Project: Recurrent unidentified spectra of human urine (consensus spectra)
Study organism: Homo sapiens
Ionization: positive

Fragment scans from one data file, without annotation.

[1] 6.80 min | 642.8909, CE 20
#Ion m/z, I(rel)
642.8918, 100.0
70.0651, 18.6
116.0707, 7.6
425.9750, 7.2
198.0585, 7.2
427.1379, 6.8
537.3392, 6.5
547.6671, 6.5
557.6659, 6.4
458.9003, 6.4
334.1265, 6.4
58.9474, 6.2
140.0851, 6.2
262.0525, 6.1

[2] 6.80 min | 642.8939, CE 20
#Ion m/z, I(rel)
642.8926, 100.0
116.0706, 10.0
70.0652, 10.0
570.5786, 6.2
224.8697, 6.1
129.1025, 6.0
139.1277, 6.0
368.1752, 5.9
522.7861, 5.8
631.0997, 5.8
124.8893, 5.8
624.0804, 5.7
581.6747, 5.5
341.9491, 5.4

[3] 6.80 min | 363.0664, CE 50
#Ion m/z, I(rel)
234.0241, 100.0
265.0388, 8.6
252.0351, 8.5
116.9660, 6.3
181.9926, 5.9
84.0444, 4.5
247.0282, 4.4

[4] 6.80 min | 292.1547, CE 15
#Ion m/z, I(rel)
292.1547, 100.0
274.1441, 1.9

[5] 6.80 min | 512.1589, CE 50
#Ion m/z, I(rel)
182.1171, 100.0
137.0051, 91.0
151.0207, 90.7
82.0646, 35.0
150.0910, 15.0
108.0803, 12.7
138.0545, 10.1
123.0256, 8.8
119.0485, 8.4
70.0644, 7.6
91.0536, 7.2
200.1273, 6.8
255.0059, 6.8
122.0958, 6.3

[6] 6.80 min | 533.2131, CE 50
#Ion m/z, I(rel)
146.0596, 100.0
166.1223, 6.4
190.0494, 6.0
313.1909, 5.4
147.0630, 5.1

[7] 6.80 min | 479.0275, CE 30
#Ion m/z, I(rel)
221.0232, 100.0
239.0333, 29.8
169.0608, 25.2
241.0492, 20.3
223.0386, 14.2
277.0381, 11.4
295.0478, 9.8
197.0118, 9.7
199.0279, 9.6
178.2258, 8.2
293.0322, 8.1
321.0058, 7.8
179.0012, 7.3
278.9842, 6.8

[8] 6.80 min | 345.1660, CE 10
#Ion m/z, I(rel)
345.1660, 100.0
169.1337, 20.4

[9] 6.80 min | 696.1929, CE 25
#Ion m/z, I(rel)
339.0861, 100.0
357.0968, 23.9
295.0963, 22.0
396.0602, 7.8
313.1071, 5.0

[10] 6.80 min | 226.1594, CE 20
#Ion m/z, I(rel)
226.1594, 100.0
180.1750, 1.6
161.9698, 1.3
208.0971, 1.2
117.9798, 1.2
151.0392, 1.2
203.0012, 0.8
144.1384, 0.6
195.1230, 0.5
163.1483, 0.5

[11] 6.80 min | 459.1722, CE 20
#Ion m/z, I(rel)
197.0917, 100.0
102.0545, 65.6
326.1345, 40.4
245.0765, 19.4
298.1395, 18.1
84.0439, 8.7
331.1149, 8.1
215.1387, 5.7
198.0952, 5.7
263.0871, 5.4
316.1064, 5.1
272.1603, 4.5
134.0443, 4.5
327.1378, 4.3

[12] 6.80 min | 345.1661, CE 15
#Ion m/z, I(rel)
169.1338, 100.0
345.1663, 94.3

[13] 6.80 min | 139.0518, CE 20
#Ion m/z, I(rel)
126.0441, 100.0
139.0518, 56.0
113.0362, 40.4
56.9650, 35.2
104.0310, 27.4
119.0019, 15.9
117.0388, 15.6
91.0231, 15.4
100.0284, 6.7
113.9640, 6.7
137.0125, 6.5
115.9703, 5.4
100.9913, 4.8
121.0287, 4.2

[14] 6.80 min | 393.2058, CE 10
#Ion m/z, I(rel)
393.2043, 100.0
371.0290, 2.4
353.0176, 2.3
217.0970, 1.4
357.2013, 0.9
218.0420, 0.8
352.9795, 0.6
292.9973, 0.5

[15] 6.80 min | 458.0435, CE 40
#Ion m/z, I(rel)
272.0267, 100.0
254.0161, 83.5
324.0216, 53.6
296.0266, 38.0
144.9810, 17.0
282.0111, 12.4
162.9914, 11.0
317.0034, 9.5
342.0322, 8.4
145.0077, 8.3
290.0370, 7.9
257.0033, 7.3
173.0026, 7.1
214.9862, 7.0

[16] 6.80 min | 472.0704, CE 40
#Ion m/z, I(rel)
272.0267, 100.0
254.0161, 87.8
324.0216, 60.3
296.0265, 40.4
144.9811, 15.7
282.0109, 13.2
162.9916, 12.2
342.0319, 10.9
317.0031, 10.6
290.0370, 7.7
350.0371, 7.4
314.0371, 7.4
257.0032, 6.9
272.9871, 6.7

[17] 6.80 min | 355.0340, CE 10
#Ion m/z, I(rel)
355.0337, 100.0
260.9918, 78.6
279.0025, 68.5
232.9969, 13.3
327.0384, 12.2
239.0000, 9.5
179.0700, 8.5
223.0145, 8.4
311.0686, 8.1
331.9163, 8.0
242.9810, 7.4
217.0018, 4.6
248.9692, 4.5
180.9808, 4.2

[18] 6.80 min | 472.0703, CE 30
#Ion m/z, I(rel)
324.0217, 100.0
272.0267, 59.9
254.0161, 51.8
296.0263, 35.2
352.0167, 24.9
350.0374, 20.3
342.0323, 16.7
308.0266, 13.0
332.0270, 12.1
376.0168, 10.2
348.0218, 8.3
314.9978, 7.9
370.0274, 6.5
366.0326, 6.1

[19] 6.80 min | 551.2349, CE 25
#Ion m/z, I(rel)
298.1178, 100.0
116.0692, 85.2
276.1221, 70.5
258.1107, 59.2
294.1328, 48.2
400.1496, 47.3
413.1813, 45.7
436.1710, 45.7
321.1437, 44.2
292.1171, 42.4
156.0795, 35.8
241.0810, 27.7
270.1228, 23.8
551.2351, 23.7

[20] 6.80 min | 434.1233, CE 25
#Ion m/z, I(rel)
198.0584, 100.0
156.0478, 4.6

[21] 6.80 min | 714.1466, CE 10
#Ion m/z, I(rel)
489.0822, 100.0
507.0929, 20.4

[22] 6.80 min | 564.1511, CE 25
#Ion m/z, I(rel)
339.0866, 100.0
295.0968, 37.4
357.0972, 25.1
313.1073, 9.1

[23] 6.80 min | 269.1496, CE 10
#Ion m/z, I(rel)
269.1496, 100.0
258.0684, 6.6
249.0632, 1.8
239.1488, 1.7
251.2004, 0.9
245.9598, 0.8
245.0331, 0.6
246.0375, 0.5

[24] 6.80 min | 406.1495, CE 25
#Ion m/z, I(rel)
230.1168, 100.0
406.1509, 19.7
231.1209, 8.0

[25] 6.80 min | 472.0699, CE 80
#Ion m/z, I(rel)
257.0028, 100.0
238.9923, 51.0
144.9809, 34.1
56.9649, 32.4
213.9846, 29.3
162.9914, 28.9
214.9925, 23.7
84.9599, 23.1
196.9818, 22.9
128.9859, 12.0
275.0132, 11.9
195.9739, 11.9
126.9703, 10.1
116.9859, 9.2

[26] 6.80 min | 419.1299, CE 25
#Ion m/z, I(rel)
61.0398, 100.0
137.0598, 21.7
149.0234, 9.5
183.0654, 6.4
71.0857, 5.3
243.1214, 4.1

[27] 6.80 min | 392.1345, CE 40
#Ion m/z, I(rel)
216.1022, 100.0
216.0658, 9.8
70.0653, 4.1

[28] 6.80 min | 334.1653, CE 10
#Ion m/z, I(rel)
334.1651, 100.0
221.0926, 0.8

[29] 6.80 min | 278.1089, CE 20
#Ion m/z, I(rel)
278.1086, 100.0
234.0736, 20.0
233.0702, 11.2
236.9846, 10.6
252.0844, 6.2
208.0576, 6.1
254.9946, 5.1
211.0053, 4.6
207.0540, 4.5
251.0805, 4.2
190.0473, 4.1
163.0279, 3.0
254.9644, 2.9
232.1166, 2.8

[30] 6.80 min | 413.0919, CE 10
#Ion m/z, I(rel)
218.0406, 100.0

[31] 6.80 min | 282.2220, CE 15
#Ion m/z, I(rel)
282.2220, 100.0
282.1340, 1.0

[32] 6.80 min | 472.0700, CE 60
#Ion m/z, I(rel)
257.0028, 100.0
144.9810, 54.5
238.9925, 53.2
254.0158, 50.0
272.0263, 49.2
162.9914, 43.2
126.9703, 16.4
128.9860, 10.8
275.0133, 10.6
56.9649, 10.2
98.9755, 9.0
84.9596, 7.8
257.9638, 7.7
180.0474, 6.9

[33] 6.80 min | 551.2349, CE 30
#Ion m/z, I(rel)
116.0702, 100.0
298.1184, 70.8
156.0805, 66.2
258.1119, 65.1
270.1234, 58.5
241.0816, 49.0
292.1177, 46.4
276.1229, 44.4
294.1335, 43.0
321.1442, 35.1
203.1023, 26.1
372.1551, 22.7
144.0804, 21.5
274.1051, 21.4

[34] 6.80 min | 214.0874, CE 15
#Ion m/z, I(rel)
214.0874, 100.0
150.0891, 27.8
196.0975, 2.3
191.0016, 2.3
171.9446, 2.3
196.1165, 1.2

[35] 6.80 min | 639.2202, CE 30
#Ion m/z, I(rel)
339.0869, 100.0
295.0969, 63.5
357.0976, 25.5
313.1077, 13.0

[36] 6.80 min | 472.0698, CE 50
#Ion m/z, I(rel)
272.0263, 100.0
254.0159, 90.0
257.0029, 50.1
144.9810, 38.9
162.9914, 36.3
238.9926, 26.2
296.0265, 15.6
282.0106, 13.4
324.0212, 12.4
126.9704, 10.9
180.0479, 7.6
236.0054, 7.6
128.9860, 7.4
214.9861, 7.4

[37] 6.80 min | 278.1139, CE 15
#Ion m/z, I(rel)
114.0665, 100.0
278.1131, 34.0

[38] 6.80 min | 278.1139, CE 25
#Ion m/z, I(rel)
114.0665, 100.0

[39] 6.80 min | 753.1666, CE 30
#Ion m/z, I(rel)
396.0605, 100.0
252.0183, 13.8
339.0390, 11.0
270.0288, 6.3
378.0498, 5.9
321.0288, 5.8
414.0716, 4.9

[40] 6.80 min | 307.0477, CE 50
#Ion m/z, I(rel)
116.9635, 100.0
179.0003, 71.5
205.0159, 52.9
134.9741, 36.6
160.9897, 34.8
148.9897, 24.0
132.9584, 23.7
130.9791, 17.5
176.9846, 14.7
249.0422, 12.9
158.9741, 12.4
193.0161, 11.4
203.0003, 11.0
90.9479, 10.5

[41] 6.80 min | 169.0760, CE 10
#Ion m/z, I(rel)
169.0761, 100.0
139.0025, 6.3
84.9593, 1.1
146.9816, 1.0
140.0059, 0.8

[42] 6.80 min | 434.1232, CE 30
#Ion m/z, I(rel)
198.0584, 100.0
156.0478, 12.1

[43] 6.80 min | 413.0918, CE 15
#Ion m/z, I(rel)
218.0405, 100.0

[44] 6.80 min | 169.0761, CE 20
#Ion m/z, I(rel)
169.0761, 100.0
139.0025, 6.3
84.9593, 2.0
140.0059, 0.8
146.9816, 0.7
86.9554, 0.5

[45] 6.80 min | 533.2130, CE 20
#Ion m/z, I(rel)
357.1804, 100.0
313.1906, 24.6
533.2127, 17.0
358.1838, 14.7
146.0595, 4.4

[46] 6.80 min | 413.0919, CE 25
#Ion m/z, I(rel)
218.0406, 100.0

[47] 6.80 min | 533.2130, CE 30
#Ion m/z, I(rel)
313.1906, 100.0
146.0594, 89.8
357.1804, 88.3
168.1377, 18.0
314.1940, 13.9
358.1838, 12.7
166.1221, 11.7
311.1752, 5.5
147.0628, 5.1
322.0918, 5.1

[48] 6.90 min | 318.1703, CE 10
#Ion m/z, I(rel)
318.1704, 100.0
277.0033, 4.6
125.0599, 3.1
290.0333, 1.5
201.1241, 1.1
295.0133, 1.1
300.9689, 1.1
295.0301, 1.0
194.0662, 0.9
308.0440, 0.8
276.9789, 0.6
82.8917, 0.6
211.9570, 0.5

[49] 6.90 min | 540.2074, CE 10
#Ion m/z, I(rel)
540.2076, 100.0
178.2277, 2.5
364.1757, 1.6
394.1193, 1.2

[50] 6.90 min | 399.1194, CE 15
#Ion m/z, I(rel)
339.0869, 100.0
172.1335, 29.8
357.0976, 25.3
399.1251, 14.4
223.0954, 9.5
358.0594, 8.8
173.1371, 8.0
227.1759, 7.0
295.0968, 5.7
178.2289, 4.9
299.1629, 4.2

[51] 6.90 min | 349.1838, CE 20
#Ion m/z, I(rel)
349.1838, 100.0
349.2531, 1.6

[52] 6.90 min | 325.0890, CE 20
#Ion m/z, I(rel)
149.0575, 100.0
325.0894, 38.6
279.1019, 36.0
281.1176, 11.9
199.0215, 10.2
93.0368, 5.3
297.1125, 4.1

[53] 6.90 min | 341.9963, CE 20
#Ion m/z, I(rel)
318.9801, 100.0
239.0231, 39.6
336.9902, 30.6
257.0338, 24.8
300.9697, 11.2
166.0869, 6.5
164.0708, 6.4
221.1008, 6.4
239.1493, 5.4
178.2266, 5.0
221.0126, 4.3

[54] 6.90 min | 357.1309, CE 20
#Ion m/z, I(rel)
164.0710, 100.0
334.9529, 44.9
236.9848, 25.0
340.1030, 19.6
254.9960, 17.3
322.0929, 15.7
206.0816, 10.9
229.0744, 10.8
260.0929, 10.3
316.9426, 9.1
304.0833, 8.7
352.9646, 8.4
188.0710, 7.5
198.9905, 7.0

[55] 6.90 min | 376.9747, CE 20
#Ion m/z, I(rel)
279.0068, 100.0
297.0175, 72.4
315.0284, 30.9
201.0760, 24.5
183.0658, 17.6
236.0011, 14.5
61.0398, 12.6
178.2275, 8.9
201.0163, 8.1
205.0166, 8.0
237.0078, 7.9
201.0659, 7.7
313.0132, 7.0
201.1121, 6.7

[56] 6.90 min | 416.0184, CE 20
#Ion m/z, I(rel)
300.0043, 100.0
327.9999, 24.6
312.0049, 19.9
339.9994, 17.4
355.9940, 12.3
240.9915, 10.7
285.9893, 9.2
251.9680, 8.8
256.0146, 7.2
214.0039, 6.2
232.0137, 6.1
351.9992, 6.1
416.0152, 6.0
358.0115, 5.5

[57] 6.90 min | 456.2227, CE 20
#Ion m/z, I(rel)
58.0653, 100.0
456.2223, 34.4
280.0240, 10.1
286.1401, 7.3
280.1180, 6.1
280.1551, 4.2

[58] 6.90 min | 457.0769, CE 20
#Ion m/z, I(rel)
233.0081, 100.0
337.0230, 76.4
309.0279, 57.4
214.9975, 56.6
300.0042, 50.9
275.0190, 46.3
187.0026, 43.6
416.0156, 42.2
335.0436, 39.2
397.0450, 33.1
299.0556, 26.2
205.0134, 24.2
317.0331, 17.8
317.0666, 17.4

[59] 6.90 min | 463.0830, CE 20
#Ion m/z, I(rel)
107.0493, 100.0
463.0836, 27.6
122.0273, 22.3
287.0526, 10.6
181.0098, 6.2
375.0201, 5.7
314.0990, 5.0
151.0755, 4.5
439.8448, 4.0

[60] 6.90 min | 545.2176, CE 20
#Ion m/z, I(rel)
172.1336, 100.0

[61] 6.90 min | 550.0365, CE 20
#Ion m/z, I(rel)
306.0319, 100.0
288.0213, 78.9
470.0793, 54.4
550.0376, 12.0
262.0416, 7.0
374.1090, 6.7

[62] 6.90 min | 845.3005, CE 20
#Ion m/z, I(rel)
297.0923, 100.0
571.1953, 42.8

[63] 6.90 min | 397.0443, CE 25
#Ion m/z, I(rel)
239.0222, 100.0
221.0781, 33.3
257.0330, 29.7
281.0330, 28.0
221.0118, 23.7
309.0281, 10.7
220.0962, 10.2
221.0915, 7.9
337.0230, 7.4
240.0256, 6.4
114.0653, 5.8
263.0227, 5.7
267.0173, 5.1
186.9906, 4.2

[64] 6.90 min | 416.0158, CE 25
#Ion m/z, I(rel)
300.0045, 100.0
312.0050, 37.2
240.9908, 28.9
339.9997, 24.8
327.9993, 22.1
256.0143, 15.6
214.0035, 14.1
251.9678, 11.7
259.0020, 10.9
241.9985, 9.3
240.1025, 9.1
285.9880, 8.1
358.0110, 7.6
268.0157, 6.7

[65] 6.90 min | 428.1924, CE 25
#Ion m/z, I(rel)
205.1229, 100.0
311.9995, 41.5
191.1071, 35.2
269.9892, 32.9
367.1396, 31.9
410.1811, 27.9
428.1924, 17.4
323.9995, 15.1
252.1234, 11.8
180.0480, 7.0
229.1226, 6.3
234.1494, 6.1
392.1017, 5.7
373.0849, 5.7

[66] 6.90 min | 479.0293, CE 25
#Ion m/z, I(rel)
221.0239, 100.0
321.0072, 50.7
239.0348, 43.5
418.9966, 37.3
302.9967, 37.1
223.0400, 22.7
241.0503, 19.9
358.0104, 19.7
199.0283, 17.8
179.0020, 17.7
277.0385, 17.1
437.0062, 16.6
275.0230, 15.8
295.0497, 14.4

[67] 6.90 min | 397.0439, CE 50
#Ion m/z, I(rel)
239.0223, 100.0
221.0117, 71.3
257.0328, 15.5
203.0009, 9.4
144.9803, 8.2
240.0258, 5.7
138.0544, 5.0
222.0151, 4.1
114.0656, 4.1

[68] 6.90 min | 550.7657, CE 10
#Ion m/z, I(rel)
550.7654, 100.0
513.2485, 34.8
442.2307, 20.4
513.7493, 17.3
217.0822, 10.3
463.7148, 9.1
272.1606, 7.5
541.7621, 6.3
499.2527, 6.1
443.2324, 5.9
499.7543, 4.1
345.1405, 3.4
382.0325, 3.1
499.8296, 3.1

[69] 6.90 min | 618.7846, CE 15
#Ion m/z, I(rel)
618.7852, 100.0
286.1403, 9.4
186.0876, 8.7
78.9007, 6.6
515.7335, 6.3
173.1350, 5.8
537.9985, 5.7
389.4720, 5.5
140.0203, 5.2
387.1817, 5.2
344.6637, 3.7
67.9878, 3.3
51.0094, 3.2

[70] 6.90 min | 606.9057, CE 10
#Ion m/z, I(rel)
606.9045, 100.0
299.8795, 4.8
305.3594, 4.6
133.0804, 4.5
274.3250, 4.5
282.2544, 4.4
248.2675, 3.4
359.0195, 3.2
64.0616, 2.7

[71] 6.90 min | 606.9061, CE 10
#Ion m/z, I(rel)
606.9044, 100.0
306.9859, 8.8
201.1229, 4.9
601.2360, 4.2
524.9976, 3.1
236.7808, 3.1
318.9700, 3.1
210.8366, 3.0
172.1048, 3.0
310.8219, 2.9
507.8659, 2.8
319.2946, 2.8
331.3001, 2.7
90.9343, 2.2

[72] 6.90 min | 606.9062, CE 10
#Ion m/z, I(rel)
606.9056, 100.0
600.9012, 5.8
601.2345, 5.5
201.1231, 5.2
571.1738, 5.0
166.0246, 3.9
60.9365, 3.8
186.2211, 3.6
64.0190, 3.6
498.1192, 3.6
460.0845, 3.6
178.0864, 3.5
596.9500, 3.4
523.2581, 3.1

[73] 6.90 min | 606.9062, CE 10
#Ion m/z, I(rel)
606.9052, 100.0
600.8994, 6.8
259.0422, 4.8
201.1232, 4.1
152.9635, 4.0
256.8286, 3.7
454.7524, 3.7
385.0518, 3.6
240.2982, 3.4
339.1695, 3.4
389.9377, 2.8
331.7730, 2.8
247.8795, 2.4
65.0407, 2.3

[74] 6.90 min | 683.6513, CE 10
#Ion m/z, I(rel)
683.6487, 100.0
278.1446, 12.6
174.8579, 12.0
426.5208, 11.9
409.3681, 11.3
101.0631, 11.1
100.9197, 11.1
233.0794, 10.9
80.9187, 10.7
236.1762, 10.4
416.4330, 10.1
422.9276, 10.0
178.9962, 9.5
148.0428, 5.9

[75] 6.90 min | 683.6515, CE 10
#Ion m/z, I(rel)
683.6501, 100.0
178.2283, 9.1
622.2019, 6.8
64.9088, 6.8
461.6626, 6.6
59.0112, 6.5
560.2339, 6.3
681.7646, 6.2
96.9918, 6.1
421.0428, 6.0
478.6906, 6.0
66.0360, 5.9
378.7216, 5.8
155.9682, 5.6

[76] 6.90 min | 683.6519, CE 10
#Ion m/z, I(rel)
683.6509, 100.0
617.6136, 7.7
307.3564, 6.6
89.9477, 6.0
592.0125, 5.9
401.2969, 5.9
384.9795, 5.9
294.0229, 5.9
162.1655, 5.8
539.9114, 5.7
123.8990, 5.7
641.1351, 5.5
423.8965, 5.4
496.1473, 5.3

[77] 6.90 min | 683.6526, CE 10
#Ion m/z, I(rel)
683.6506, 100.0
325.0900, 4.9
333.1456, 4.7
172.1265, 4.7
498.4363, 4.7
310.0702, 4.6
263.9883, 4.5
598.3083, 4.3
666.2500, 4.3
295.0190, 4.2
562.2786, 4.0
298.0060, 4.0
144.9050, 3.6
76.9614, 2.4

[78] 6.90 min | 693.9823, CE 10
#Ion m/z, I(rel)
315.1299, 100.0
693.9825, 28.2
244.0931, 17.6
399.6911, 14.7
316.1332, 7.7
647.7426, 4.6
287.1354, 4.4
410.3794, 4.3
324.8784, 4.2
581.2182, 4.2
263.9592, 4.1
254.0361, 4.1

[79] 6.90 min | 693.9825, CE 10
#Ion m/z, I(rel)
315.1299, 100.0
693.9815, 29.1
244.0927, 19.1
316.1335, 12.1
399.6910, 12.1
187.0712, 5.0

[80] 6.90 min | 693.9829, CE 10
#Ion m/z, I(rel)
315.1299, 100.0
693.9814, 33.3
244.0923, 20.5
399.6908, 13.5
178.2287, 11.6
287.1349, 9.5
316.1324, 7.9
355.0377, 5.6
346.9207, 5.1
146.1450, 5.0
232.9094, 4.9
570.1295, 4.8
683.6107, 4.8
572.1255, 4.8

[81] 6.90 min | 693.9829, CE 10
#Ion m/z, I(rel)
315.1299, 100.0
244.0929, 20.6
693.9808, 18.2
399.6904, 15.8
316.1331, 13.9
589.6088, 6.5
287.1350, 4.5
400.1914, 4.2

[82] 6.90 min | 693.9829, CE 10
#Ion m/z, I(rel)
315.1300, 100.0
693.9816, 26.1
244.0930, 18.9
399.6905, 14.7
316.1331, 6.8
287.1352, 6.6
606.9052, 4.8
400.1914, 4.8
187.0713, 4.2

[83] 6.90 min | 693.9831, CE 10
#Ion m/z, I(rel)
315.1300, 100.0
693.9815, 31.3
244.0925, 13.3
316.1333, 10.3
399.6916, 9.9
287.1342, 7.0
187.0710, 6.8
400.1907, 4.8
556.2330, 4.3
628.7598, 4.1

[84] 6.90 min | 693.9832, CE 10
#Ion m/z, I(rel)
315.1299, 100.0
693.9821, 30.9
244.0927, 20.6
399.6909, 13.2
316.1329, 10.7
287.1350, 8.9
556.2357, 4.7
400.1942, 4.4

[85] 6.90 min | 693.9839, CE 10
#Ion m/z, I(rel)
315.1303, 100.0
693.9838, 30.7
244.0933, 20.7
399.6907, 13.5
316.1331, 9.0
287.1353, 7.1
400.1940, 6.5
187.0715, 5.4
690.5081, 4.5
520.1257, 4.5
514.4870, 4.3
623.4848, 4.1
126.0908, 4.0
682.6850, 4.0

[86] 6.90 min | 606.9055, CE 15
#Ion m/z, I(rel)
606.9050, 100.0
201.1232, 42.9
600.9003, 20.9
601.2323, 16.4
229.1182, 16.2
120.0655, 14.3
601.5739, 6.3
559.5687, 6.1
534.5720, 6.0
433.0512, 5.9
202.1272, 5.8
586.9710, 5.7
156.0670, 5.5
528.2238, 5.5

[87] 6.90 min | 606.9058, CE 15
#Ion m/z, I(rel)
606.9050, 100.0
201.1237, 31.9
600.9020, 13.9
229.1181, 13.5
601.2325, 12.4
601.5694, 7.8
347.8162, 6.0
471.2311, 5.9
525.7894, 5.7
426.7054, 5.5
546.9678, 5.5
601.4827, 5.2
144.9225, 5.0
348.3875, 4.8

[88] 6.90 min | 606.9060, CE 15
#Ion m/z, I(rel)
606.9048, 100.0
201.1235, 36.6
600.9023, 14.4
601.2350, 13.5
229.1181, 12.6
178.2265, 9.7
306.9867, 8.7
120.0652, 8.3
601.5688, 6.7
157.0893, 4.2
66.9723, 4.1
202.1262, 4.1
467.3891, 3.9
339.7016, 3.9

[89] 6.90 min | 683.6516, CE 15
#Ion m/z, I(rel)
683.6505, 100.0
178.2289, 7.3
325.0902, 5.5
668.9865, 5.1
216.1967, 4.5
588.6613, 4.5
272.1362, 4.5
658.4644, 4.5
87.9122, 4.4
381.0793, 4.4
266.2934, 4.2
396.7826, 4.2
256.8358, 4.1
289.2788, 4.1

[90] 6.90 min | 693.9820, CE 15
#Ion m/z, I(rel)
315.1297, 100.0
244.0926, 50.8
399.6903, 18.3
287.1349, 15.3
316.1334, 12.5
589.2757, 7.3
187.0712, 6.7
589.6082, 5.9
400.1917, 5.9
693.9846, 5.0

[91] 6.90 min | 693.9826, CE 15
#Ion m/z, I(rel)
315.1298, 100.0
244.0928, 44.4
399.6902, 19.9
316.1328, 10.9
287.1344, 9.5
187.0712, 9.1
400.1912, 8.8
589.6085, 5.4
589.2748, 5.3
159.0764, 5.2
